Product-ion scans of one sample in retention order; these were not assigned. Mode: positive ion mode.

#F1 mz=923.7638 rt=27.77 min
ProductMz	Relative intensity
319.2500	31
321.1836	24
605.4771	8
613.4984	8
626.3194	7
636.5182	11
639.5151	78
640.7252	17
641.5457	100
650.8494	6
667.6531	8
720.5085	8
803.5140	19
804.4152	7
864.2825	52
865.9410	15
891.9893	10
905.9645	9

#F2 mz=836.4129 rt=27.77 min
ProductMz	Relative intensity
575.3475	13
578.0222	4
579.7010	11
581.1682	7
582.2276	8
631.2081	69
655.4974	6
674.5258	4
675.7338	5
691.3936	5
707.5001	5
715.5209	21
775.3693	100
776.4033	43
777.2023	5
793.5165	4
802.4802	4
818.5101	8

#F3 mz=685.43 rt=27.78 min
ProductMz	Relative intensity
333.0963	28
372.4582	6
375.3332	4
383.2308	9
397.4041	5
421.2725	5
431.2886	100
587.4957	5
598.5024	5
603.2955	6
616.5811	7
625.5911	7
629.3257	4
639.7396	4
641.3217	5
648.4099	7
666.4241	7
667.1024	11

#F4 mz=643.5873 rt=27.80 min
ProductMz	Relative intensity
291.7155	12
293.1344	11
308.0360	10
327.2911	10
383.1606	12
461.3471	12
506.7876	21
534.0609	9
544.1315	18
565.5770	11
569.6599	11
581.3218	13
583.8583	16
599.3342	14
607.5778	13
611.1037	17
615.3408	17
625.2928	100

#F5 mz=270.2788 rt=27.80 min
ProductMz	Relative intensity
87.9184	22
88.9372	5
97.0178	4
101.9301	27
102.9992	13
115.9899	9
116.9363	8
144.1858	13
172.0488	8
173.1069	3
186.1328	9
187.2105	4
200.0424	7
201.0782	11
214.2341	9
215.1853	12
225.8313	100
252.9439	7

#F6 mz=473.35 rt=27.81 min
ProductMz	Relative intensity
135.0344	3
277.2380	2
295.1179	14
306.2076	3
337.0443	2
347.0912	3
389.1646	4
390.2349	3
405.0811	3
413.2211	100
417.3605	3
426.9982	4
431.2842	88
444.2424	3
445.3728	4
454.2278	11
455.1556	14
456.0829	5

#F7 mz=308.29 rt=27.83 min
ProductMz	Relative intensity
114.0317	14
128.0703	17
135.0583	9
142.1372	25
156.1811	18
170.0604	24
184.1151	24
196.1547	18
198.1646	24
210.1482	11
212.1836	28
221.1932	15
224.2686	12
226.1001	26
245.2636	31
252.1953	12
273.1862	57
291.2188	100

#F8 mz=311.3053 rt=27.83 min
ProductMz	Relative intensity
135.1368	22
142.8376	100
149.0894	41
174.9602	15
177.1301	29
199.0996	12
229.2412	31
242.8315	66
259.3113	11
261.2965	40
267.0536	14
269.2157	12
269.9810	13
272.7234	11
283.2404	11
284.2220	13
293.1254	66
294.1751	19

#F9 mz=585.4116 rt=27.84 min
ProductMz	Relative intensity
233.0862	15
321.2837	5
331.1402	100
339.1377	5
349.4148	6
357.3987	28
448.8363	12
474.4737	5
483.3733	6
503.4480	7
539.2589	9
542.1709	6
544.0704	5
554.2172	12
554.7308	8
566.4296	11
567.3029	35
568.2881	11

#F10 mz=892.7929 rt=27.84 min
ProductMz	Relative intensity
406.4031	23
621.5662	28
635.6654	52
654.4769	23
658.1350	29
684.1843	28
700.8259	50
766.4541	22
774.9043	48
811.1922	49
832.3361	26
834.5092	54
846.0923	42
848.2613	42
856.2583	39
857.4031	63
874.4231	55
875.2773	100

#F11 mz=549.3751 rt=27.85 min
ProductMz	Relative intensity
211.0721	100
267.1368	73
270.1971	21
331.1503	11
413.1611	20
429.3178	25
443.2862	15
459.1842	14
467.5208	19
480.7644	15
489.2795	79
490.8417	15
491.4340	14
504.3156	15
521.3392	16
530.3004	20
531.1351	47
532.4745	35

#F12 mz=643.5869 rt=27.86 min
ProductMz	Relative intensity
391.3509	10
450.5073	12
468.5567	10
508.9311	13
516.5466	9
534.3585	13
535.8140	10
537.2788	100
566.8544	10
569.1836	15
585.5492	10
601.2285	11
609.3766	15
613.1818	14
614.7578	18
625.4736	9
626.3549	43
627.2626	19

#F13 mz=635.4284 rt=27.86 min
ProductMz	Relative intensity
259.1921	19
284.8775	14
309.0909	13
357.2136	64
383.1504	97
486.2268	15
498.6926	94
509.0816	15
515.4094	32
530.3889	13
549.3668	21
566.6526	39
574.5421	12
575.3456	100
576.4241	13
589.0475	34
589.6667	20
617.3901	78

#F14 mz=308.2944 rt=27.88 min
ProductMz	Relative intensity
113.9722	54
127.9824	63
142.0050	69
156.0667	91
170.1375	42
184.1611	32
198.2124	61
210.0392	33
212.2427	62
213.2149	31
221.1430	66
222.0505	31
226.1761	57
245.1699	100
246.2389	95
252.1693	33
263.1937	34
291.2215	33

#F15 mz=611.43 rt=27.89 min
ProductMz	Relative intensity
339.0691	9
351.3651	3
357.1630	100
358.0531	2
521.2975	2
541.2512	5
551.4163	13
552.1826	8
555.2251	2
569.4185	6
593.2443	11
594.3376	7

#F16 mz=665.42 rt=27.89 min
ProductMz	Relative intensity
294.1146	7
409.0762	61
410.1553	9
469.4325	7
477.3826	31
491.2442	100
492.2599	13
504.5311	9
505.4048	38
519.3653	7
543.3208	7
604.3185	9
605.3608	51
620.0864	9
636.4212	7
646.5143	7
647.2634	19
648.2754	16

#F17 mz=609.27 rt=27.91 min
ProductMz	Relative intensity
531.2379	3
533.3437	12
536.2587	19
537.3700	5
549.2534	13
550.2522	100
551.2618	19
563.4042	2
565.2728	9
566.3177	3
591.1664	25
592.1166	5

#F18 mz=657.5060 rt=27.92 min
ProductMz	Relative intensity
319.2281	100
357.4065	19
361.1787	6
375.1849	42
399.1956	12
467.4088	6
510.4810	6
514.2017	8
524.9619	7
525.6989	8
575.1899	8
583.3339	12
597.3173	7
598.3874	7
613.5055	11
615.6240	7
620.4995	11
639.2696	31

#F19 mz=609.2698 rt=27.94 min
ProductMz	Relative intensity
478.3459	3
492.2570	3
503.4116	2
521.2531	3
532.3625	3
533.2615	10
534.3849	13
536.2822	19
537.2290	16
549.3220	6
550.2536	86
551.2086	100
552.2748	12
565.2106	12
566.3680	10
591.2899	16
592.3094	18
593.3235	3

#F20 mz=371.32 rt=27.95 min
ProductMz	Relative intensity
111.0760	21
128.9653	57
146.9025	62
220.1481	10
240.9447	30
259.0775	100
263.8975	5
290.3021	11
303.0226	3
311.0654	5
313.2601	5
329.3008	5
339.1578	4
342.3336	3
353.1832	13
354.9507	17
356.4020	3
357.0830	3

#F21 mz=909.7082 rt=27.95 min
ProductMz	Relative intensity
319.1485	19
338.1228	19
613.3909	49
614.4717	100
626.4974	19
628.3642	20
629.2452	17
641.3955	13
653.1283	18
653.6473	18
654.3822	57
655.5336	67
675.3338	17
699.2363	14
791.1594	28
829.2630	16
851.4359	70
893.5405	17

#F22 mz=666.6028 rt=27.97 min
ProductMz	Relative intensity
343.3106	14
410.3181	53
452.9044	22
458.2842	30
492.2519	38
504.5957	21
505.8036	43
521.2260	22
547.3585	25
557.8231	17
594.3643	18
598.0410	26
606.2454	100
607.4553	63
609.1660	23
622.7940	19
631.3331	19
648.3877	70

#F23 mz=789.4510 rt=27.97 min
ProductMz	Relative intensity
515.2184	100
532.5112	2
563.5434	2
771.3846	2

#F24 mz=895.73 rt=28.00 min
ProductMz	Relative intensity
443.3103	13
602.6176	23
758.9614	34
775.2865	30
835.3958	100
837.6558	12
857.2289	12
859.6574	12
864.9877	12
877.2648	67

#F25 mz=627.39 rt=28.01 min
ProductMz	Relative intensity
247.0454	100
357.2223	6
371.4128	9
373.3686	7
374.3600	13
375.3180	8
490.9931	9
515.5002	6
558.6249	7
567.2545	12
568.8314	10
569.5537	9
581.3235	10
583.3367	7
589.5654	8
591.3134	10
596.4185	9
609.4008	23

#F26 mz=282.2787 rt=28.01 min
ProductMz	Relative intensity
95.0333	4
109.0134	5
113.9212	5
134.0032	5
134.9704	9
136.8848	4
148.9948	9
150.9912	6
163.0606	9
170.1535	5
177.0885	4
184.1639	4
212.2145	6
226.1785	8
240.1258	4
247.2056	100
264.2187	7
265.1718	95

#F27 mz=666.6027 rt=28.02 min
ProductMz	Relative intensity
339.0510	12
411.2346	9
453.3057	15
547.2566	19
550.8389	9
567.5591	12
586.2969	8
587.1577	9
599.0001	15
607.2070	100
608.3027	39
621.2238	20
622.3835	11
623.5841	19
631.1652	13
632.8632	11
649.4240	40
650.5239	17

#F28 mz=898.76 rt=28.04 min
ProductMz	Relative intensity
319.1794	20
320.7122	3
321.3782	6
415.4417	4
571.2928	3
599.6164	12
613.5179	20
614.4161	8
615.5095	23
616.4825	7
621.9678	6
640.5298	10
641.4295	100
642.4669	16
671.5485	4
726.5074	4
760.7155	3
840.2348	5

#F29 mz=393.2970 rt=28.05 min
ProductMz	Relative intensity
175.2242	5
231.1373	4
245.0310	5
252.9103	5
279.2769	6
281.1533	100
296.1775	8
310.0994	5
312.0659	6
337.0204	9
347.2149	6
348.2780	14
350.2772	10
351.9069	4
358.6900	12
361.2666	8
375.3199	28
376.1181	8

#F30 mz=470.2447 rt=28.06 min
ProductMz	Relative intensity
256.9815	2
302.0862	2
304.0922	3
343.2491	3
351.1719	5
370.2651	2
409.2631	2
425.2503	2
442.3454	2
443.2845	6
451.4486	5
452.3443	8
453.1292	100

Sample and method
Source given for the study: sea water
Acquired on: TSQ Vantage (Thermo Scientific)
Material: surface seawater
Method: reverse phase LC, TSQ Vantage SRM, ESI
Setting: coastal bay, surface water
Dataset: MetaboLights MTBLS293 - GNPS Metabolites from surface seawater collected in Narragansett Bay
Keywords: sea water
Accession: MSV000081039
